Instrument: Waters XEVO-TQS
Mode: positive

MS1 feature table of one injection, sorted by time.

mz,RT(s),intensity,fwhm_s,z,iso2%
521.445,537,6.8e7,77,-,-
116.070,537,6.5e7,49,-,-
116.135,537,6.4e7,49,-,-
116.006,537,6.3e7,47,-,-
115.942,537,6.1e7,49,-,-
543.533,537,5.5e7,82,-,-
99.868,537,5.5e7,27,-,-
99.804,537,5.1e7,18,-,-
628.041,537,5.1e7,22,-,-
543.277,537,5.0e7,92,-,-
543.661,537,4.9e7,27,-,-
624.136,537,4.8e7,18,-,-
671.959,537,4.8e7,24,-,-
521.702,537,4.6e7,27,-,-
788.473,537,4.5e7,27,-,-
543.789,537,4.5e7,22,-,-
744.108,537,4.5e7,27,-,-
776.374,537,4.4e7,18,-,-
595.455,537,4.4e7,22,-,-
584.187,537,4.4e7,12,-,-
848.778,537,4.3e7,27,-,-
584.379,537,4.3e7,16,-,-
543.085,537,4.2e7,27,-,-
776.182,537,4.2e7,18,-,-
551.600,537,4.2e7,20,-,-
849.098,537,4.1e7,24,-,-
587.324,537,4.0e7,24,-,-
584.251,537,3.9e7,16,-,-
849.226,537,3.9e7,27,-,-
595.647,537,3.9e7,18,-,-
584.443,537,3.9e7,16,-,-
584.507,537,3.8e7,16,-,-
671.895,537,3.8e7,14,-,-
116.263,539,6.3e7,47,-,-
521.253,539,6.2e7,27,-,-
628.169,539,5.7e7,24,-,-
848.714,539,5.4e7,27,-,-
716.644,539,5.3e7,27,-,-
744.364,539,4.7e7,27,-,-
627.977,539,4.6e7,27,-,-
788.345,539,4.5e7,27,-,-
595.583,539,4.2e7,18,-,-
788.153,539,4.1e7,24,-,-
521.894,539,4.0e7,22,-,-
717.156,539,3.8e7,18,-,-
744.621,539,3.7e7,24,-,-
628.553,541,5.4e7,22,-,-
672.599,541,5.1e7,27,-,-
716.708,541,5.0e7,27,-,-
744.429,541,5.0e7,27,-,-
700.063,541,4.9e7,24,-,-
672.663,541,4.7e7,22,-,-
99.740,541,4.7e7,22,-,-
776.310,541,4.3e7,22,-,-
805.246,541,4.2e7,27,-,-
788.601,541,4.0e7,20,-,-
849.354,541,4.0e7,22,-,-
832.454,541,3.8e7,22,-,-
760.945,541,3.8e7,18,-,-
655.442,541,3.8e7,8,-,-
760.881,541,3.6e7,18,-,-
521.381,543,6.3e7,82,-,-
672.023,543,5.5e7,27,-,-
788.409,543,4.7e7,27,-,-
760.753,543,4.6e7,27,-,-
805.182,543,4.5e7,24,-,-
657.490,543,4.4e7,22,-,-
820.610,543,4.3e7,20,-,-
776.502,543,4.2e7,10,-,-
788.217,543,4.2e7,27,-,-
716.772,543,4.1e7,22,-,-
849.482,543,4.1e7,24,-,-
543.021,543,4.1e7,27,-,-
761.073,543,4.0e7,24,-,-
499.678,543,4.0e7,20,-,-
672.727,543,3.8e7,12,-,-
820.674,543,3.7e7,14,-,-
848.906,543,3.4e7,16,-,-
116.199,545,6.9e7,49,-,-
656.018,545,5.7e7,27,-,-
116.327,545,5.4e7,18,-,-
499.422,545,5.3e7,27,-,-
115.814,545,5.2e7,47,-,-
760.689,545,5.2e7,27,-,-
499.358,545,5.0e7,27,-,-
573.431,545,4.9e7,27,-,-
499.166,545,4.9e7,14,-,-
499.550,545,4.9e7,27,-,-
655.890,545,4.8e7,27,-,-
657.426,545,4.7e7,27,-,-
788.281,545,4.6e7,24,-,-
551.280,545,4.6e7,20,-,-
655.826,545,4.2e7,10,-,-
584.315,545,4.2e7,16,-,-
805.310,545,4.1e7,24,-,-
732.265,545,4.1e7,12,-,-
805.438,545,4.1e7,24,-,-
761.265,545,4.0e7,20,-,-
832.326,545,4.0e7,20,-,-
805.054,545,4.0e7,24,-,-
804.990,545,3.9e7,16,-,-
761.329,545,3.9e7,20,-,-
732.329,545,3.9e7,12,-,-
573.047,545,3.9e7,18,-,-
804.862,545,3.8e7,10,-,-
805.502,545,3.8e7,20,-,-
717.028,545,3.5e7,10,-,-
732.457,545,3.5e7,12,-,-
100.124,548,5.6e7,27,-,-
100.188,548,5.4e7,53,-,-
115.878,548,5.4e7,49,-,-
99.932,548,5.1e7,22,-,-
804.734,548,4.9e7,27,-,-
573.303,548,4.8e7,27,-,-
700.576,548,4.6e7,27,-,-
805.118,548,4.5e7,24,-,-
657.554,548,4.3e7,18,-,-
520.933,548,4.2e7,20,-,-
849.418,548,4.1e7,24,-,-
573.752,548,4.1e7,12,-,-
804.798,548,4.0e7,22,-,-
832.198,548,4.0e7,20,-,-
760.817,548,3.9e7,24,-,-
573.111,548,3.9e7,20,-,-
761.009,548,3.8e7,20,-,-
761.522,548,3.7e7,16,-,-
849.610,548,3.7e7,14,-,-
717.285,548,3.6e7,16,-,-
499.101,548,3.6e7,12,-,-
624.584,550,6.7e7,27,-,-
521.510,550,6.6e7,27,-,-
624.776,550,6.4e7,27,-,-
624.520,550,6.4e7,27,-,-
624.712,550,6.3e7,27,-,-
99.996,550,6.0e7,47,-,-
624.392,550,6.0e7,27,-,-
100.060,550,5.8e7,86,-,-
543.341,550,5.7e7,77,-,-
624.264,550,5.5e7,24,-,-
100.252,550,5.3e7,49,-,-
499.294,550,5.3e7,27,-,-
624.200,550,5.2e7,22,-,-
624.840,550,5.0e7,20,-,-
848.010,550,5.0e7,27,-,-
499.486,550,4.8e7,27,-,-
820.418,550,4.8e7,27,-,-
744.300,550,4.8e7,27,-,-
700.127,550,4.7e7,27,-,-
624.904,550,4.6e7,20,-,-
595.519,550,4.6e7,24,-,-
715.940,550,4.5e7,27,-,-
595.391,550,4.4e7,22,-,-
573.688,550,4.4e7,20,-,-
573.239,550,4.3e7,24,-,-
543.981,550,4.2e7,22,-,-
700.640,550,4.2e7,22,-,-
573.175,550,4.1e7,16,-,-
805.374,550,4.1e7,24,-,-
543.853,550,4.1e7,18,-,-
699.999,550,4.0e7,24,-,-
832.518,550,3.8e7,22,-,-
566.005,550,3.7e7,14,-,-
624.968,550,3.6e7,12,-,-
521.318,552,7.3e7,77,-,-
624.648,552,6.8e7,27,-,-
543.405,552,6.7e7,75,-,-
521.574,552,6.5e7,24,-,-
543.597,552,6.3e7,27,-,-
624.456,552,6.2e7,27,-,-
521.189,552,6.1e7,22,-,-
363.368,552,5.9e7,27,-,-
521.638,552,5.8e7,24,-,-
624.328,552,5.6e7,27,-,-
521.125,552,5.3e7,24,-,-
543.725,552,4.9e7,27,-,-
520.997,552,4.9e7,22,-,-
521.061,552,4.8e7,22,-,-
358.310,552,4.5e7,20,-,-
499.230,552,4.5e7,27,-,-
849.546,552,4.0e7,27,-,-
542.957,552,4.0e7,24,-,-
804.926,552,3.4e7,16,-,-
145.977,554,7.4e7,8,-,-
146.361,554,7.2e7,14,-,-
423.617,556,3.5e7,8,-,-
421.760,556,3.3e7,10,-,-
166.597,560,7.6e7,8,-,-
166.725,560,7.5e7,8,-,-
167.237,560,7.1e7,8,-,-
166.533,560,6.7e7,8,-,-
97.691,560,5.8e7,8,-,-
167.301,560,5.7e7,8,-,-
166.469,560,4.9e7,8,-,-
98.075,562,6.3e7,8,-,-
97.883,562,6.2e7,8,-,-
182.798,562,6.2e7,6,-,-
97.947,562,6.1e7,8,-,-
183.118,562,6.1e7,6,-,-
97.819,562,6.0e7,8,-,-
182.926,562,5.9e7,6,-,-
98.011,562,5.8e7,8,-,-
97.755,562,5.4e7,8,-,-
183.182,562,5.4e7,6,-,-
125.420,562,5.4e7,8,-,-
182.542,562,4.8e7,8,-,-
114.021,562,3.3e7,8,-,-
114.085,562,2.9e7,10,-,-
113.957,562,2.8e7,8,-,-
113.893,562,2.6e7,8,-,-
113.701,562,2.5e7,8,-,-
114.149,562,2.5e7,8,-,-
114.213,562,1.9e7,8,-,-
104.223,562,1.5e7,8,-,-
105.952,562,1.4e7,8,-,-
104.287,562,1.3e7,6,-,-
105.888,562,1.3e7,8,-,-
103.454,562,1.2e7,8,-,-
113.765,564,2.7e7,8,-,-
113.829,564,2.6e7,8,-,-
113.637,564,2.0e7,12,-,-
178.188,568,6.6e6,10,-,-
177.931,568,6.4e6,12,-,-
177.996,568,5.9e6,12,-,-
236.267,568,5.6e6,6,-,-
56.063,568,4.6e6,14,-,-
177.611,568,4.4e6,14,-,-
235.883,570,7.8e6,10,-,-
177.675,570,4.0e6,12,-,-
134.066,572,3.2e6,18,-,-
134.002,572,3.2e6,20,-,-
112.740,572,3.1e6,20,-,-
195.221,572,2.5e6,16,-,-
216.929,572,2.4e6,10,-,-
179.148,572,2.2e6,12,-,-
195.349,572,2.2e6,12,-,-
133.617,574,2.4e6,12,-,-
129.135,576,3.2e6,18,-,-
112.932,576,3.1e6,18,-,-
280.450,576,2.7e6,20,-,-
100.829,576,2.3e6,27,-,-
157.824,576,1.8e6,16,-,-
112.036,578,6.7e6,10,-,-
111.908,578,5.5e6,10,-,-
112.100,578,5.1e6,10,-,-
111.331,578,4.8e6,18,-,-
110.947,578,4.7e6,14,-,-
111.267,578,4.7e6,14,-,-
111.972,578,4.2e6,18,-,-
128.366,578,2.6e6,8,-,-
150.331,578,1.6e6,18,-,-
112.676,580,3.2e6,16,-,-
110.627,580,3.0e6,14,-,-
128.174,580,2.7e6,8,-,-
194.901,580,1.9e6,24,-,-
126.381,582,2.8e6,16,-,-
131.184,584,1.8e7,8,-,-
131.120,584,1.7e7,8,-,-
131.248,584,1.6e7,8,-,-
131.312,584,1.5e7,8,-,-
130.992,584,1.5e7,8,-,-
130.928,584,1.5e7,8,-,-
130.800,584,1.4e7,8,-,-
131.056,584,1.3e7,10,-,-
130.864,584,1.2e7,10,-,-
130.736,584,1.1e7,8,-,-
131.376,584,9.2e6,10,-,-
130.672,584,8.8e6,10,-,-
111.139,584,5.4e6,18,-,-
125.933,584,3.8e6,6,-,-
125.740,584,2.6e6,18,-,-
386.802,584,2.1e6,12,-,-
122.026,584,1.9e6,18,-,-
125.869,586,3.1e6,16,-,-
148.538,588,2.9e6,8,-,-
138.804,588,1.8e6,20,-,-
143.415,588,1.7e6,12,-,-
